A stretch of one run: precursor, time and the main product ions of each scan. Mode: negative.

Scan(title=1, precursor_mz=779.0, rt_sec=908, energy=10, masses=np.array([255.2, 256.2, 331.1, 383.0, 403.0, 425.0, 450.9, 462.2, 480.2, 488.9, 507.2, 534.8, 579.0, 594.9, 596.9, 638.9, 698.9, 718.4, 719.5, 738.9, 758.9, 779.0]), heights=np.array([100, 32, 15, 7, 40, 15, 4, 6, 31, 10, 18, 4, 18, 10, 12, 7, 12, 29, 24, 12, 12, 18]))

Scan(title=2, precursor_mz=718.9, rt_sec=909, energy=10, masses=np.array([255.2, 255.8, 317.1, 347.0, 351.0, 407.0, 414.9, 434.9, 446.9, 449.0, 451.0, 454.9, 468.9, 474.9, 480.2, 494.9, 499.0, 506.9, 512.9, 559.0, 575.0, 578.9, 618.9, 639.0, 658.9, 678.9, 698.8, 718.9]), heights=np.array([100, 21, 13, 16, 14, 15, 12, 22, 14, 14, 12, 16, 16, 16, 22, 20, 26, 34, 23, 16, 13, 16, 19, 22, 19, 20, 23, 43]))

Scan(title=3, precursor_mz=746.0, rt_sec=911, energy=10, masses=np.array([236.9, 255.2, 255.4, 281.2, 283.3, 309.0, 355.0, 414.0, 418.2, 436.2, 455.9, 462.0, 466.9, 476.0, 477.8, 481.9, 499.9, 510.0, 523.9, 530.0, 540.0, 541.9, 562.0, 581.9, 645.9, 666.0, 745.9, 746.3]), heights=np.array([14, 100, 14, 28, 30, 19, 14, 19, 12, 28, 14, 74, 14, 49, 12, 28, 9, 9, 9, 14, 9, 16, 21, 23, 44, 12, 65, 37]))

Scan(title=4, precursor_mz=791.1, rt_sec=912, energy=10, masses=np.array([255.2, 256.2, 347.0, 403.2, 404.3, 437.0, 441.0, 465.0, 466.3, 467.2, 472.9, 474.3, 475.3, 477.0, 492.2, 493.3, 493.6, 543.1, 562.9, 586.9, 650.8, 670.9, 684.9, 690.9, 730.5, 731.4, 770.9, 790.9]), heights=np.array([35, 11, 12, 52, 18, 11, 16, 7, 12, 12, 11, 14, 17, 8, 100, 99, 9, 12, 9, 15, 8, 8, 23, 14, 20, 86, 8, 12]))

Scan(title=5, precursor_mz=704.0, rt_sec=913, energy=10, masses=np.array([255.2, 341.1, 347.0, 358.0, 362.3, 386.0, 419.9, 459.9, 466.2, 471.9, 475.9, 478.0, 479.9, 496.0, 497.9, 499.9, 511.8, 518.0, 563.9, 580.0, 583.9, 596.1, 603.9, 623.9, 643.9, 663.9, 683.9, 703.9]), heights=np.array([47, 13, 15, 13, 14, 15, 18, 13, 25, 16, 16, 26, 17, 16, 13, 19, 14, 14, 14, 14, 20, 14, 29, 24, 19, 43, 48, 100]))

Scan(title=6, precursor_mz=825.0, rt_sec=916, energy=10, masses=np.array([319.0, 337.3, 358.9, 377.0, 396.9, 404.9, 416.9, 434.2, 438.9, 440.9, 480.9, 500.8, 501.1, 513.0, 518.9, 521.0, 540.9, 573.0, 580.9, 595.0, 600.8, 601.0, 609.0, 638.9, 645.0, 681.0, 704.9, 719.5]), heights=np.array([23, 18, 15, 20, 28, 10, 10, 15, 10, 22, 17, 27, 30, 13, 17, 13, 20, 12, 75, 25, 10, 23, 25, 10, 40, 15, 100, 17]))

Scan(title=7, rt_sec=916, masses=np.array([315.8, 359.1, 381.0, 472.0, 700.7, 718.7, 731.1, 745.1, 765.1, 778.7, 790.9, 805.9, 833.4]), heights=np.array([5, 5, 3, 5, 5, 33, 4, 25, 14, 74, 24, 100, 5]))

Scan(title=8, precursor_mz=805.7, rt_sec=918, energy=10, masses=np.array([255.2, 256.2, 281.3, 282.2, 480.2, 480.4, 481.2, 488.3, 506.2, 507.2, 508.3, 745.4, 746.5, 806.0]), heights=np.array([22, 29, 40, 15, 10, 3, 22, 11, 13, 18, 4, 100, 8, 4]))

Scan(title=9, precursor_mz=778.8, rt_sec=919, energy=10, masses=np.array([255.2, 355.0, 361.9, 386.9, 395.0, 428.9, 462.2, 465.9, 474.9, 480.2, 611.0, 618.8, 718.4, 778.9]), heights=np.array([100, 4, 3, 4, 3, 6, 6, 3, 4, 58, 4, 8, 100, 9]))

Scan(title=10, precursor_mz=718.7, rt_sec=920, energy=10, masses=np.array([255.2, 356.9, 363.0, 398.9, 411.1, 429.0, 438.9, 458.9, 474.9, 480.2, 480.9, 494.9, 498.9, 512.8, 514.9, 518.9, 532.9, 534.9, 558.9, 571.0, 574.9, 578.9, 590.9, 618.9, 638.8, 699.0, 718.4, 718.9]), heights=np.array([100, 6, 11, 8, 5, 5, 11, 5, 9, 15, 9, 12, 5, 7, 7, 5, 10, 6, 8, 5, 10, 6, 6, 6, 11, 11, 25, 41]))

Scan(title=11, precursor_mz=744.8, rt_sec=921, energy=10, masses=np.array([255.3, 281.2, 311.0, 315.0, 353.0, 363.0, 412.9, 421.0, 458.9, 460.9, 476.9, 480.2, 480.9, 499.0, 506.2, 536.9, 539.0, 540.9, 560.9, 577.0, 584.9, 600.8, 625.0, 645.0, 664.9, 704.8, 724.9, 744.9]), heights=np.array([89, 100, 11, 27, 21, 11, 18, 17, 11, 13, 15, 22, 17, 13, 17, 15, 22, 15, 15, 14, 14, 19, 12, 25, 22, 35, 20, 22]))

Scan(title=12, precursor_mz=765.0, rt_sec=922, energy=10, masses=np.array([255.2, 321.0, 324.9, 375.0, 377.2, 378.9, 418.9, 437.0, 443.0, 454.9, 460.9, 466.3, 467.4, 475.0, 477.0, 494.9, 541.0, 560.9, 594.8, 600.9, 638.9, 665.0, 704.4, 705.0, 705.4, 724.8, 744.9, 765.0]), heights=np.array([76, 29, 43, 32, 78, 29, 87, 33, 71, 32, 36, 100, 41, 35, 32, 41, 75, 32, 33, 52, 62, 52, 78, 100, 44, 38, 41, 68]))

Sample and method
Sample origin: Mus musculus
Instrument: ABI Sciex 5500 QTrap
Study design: Lipidomics of mouse embryonic lenses at E18.5 comparing Gpx4 knockout with wild type to test how GPX4 loss affects phospholipids and oxidized phospholipids. Four pooled lens samples per genotype were each acquired with three scan types.
Sample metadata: time: embryonic day 18.5; material: embryonic eye lens; genotype: Gpx4 knockout; method: precursor scan 255, negative mode, C18; chromatography: Reversed phase; Thermo Accucore C18 (100 x 4.6mm, 2um)
Dataset: Deficiency in glutathione peroxidase 4 (GPX4) results in abnormal lens development and newborn cataract
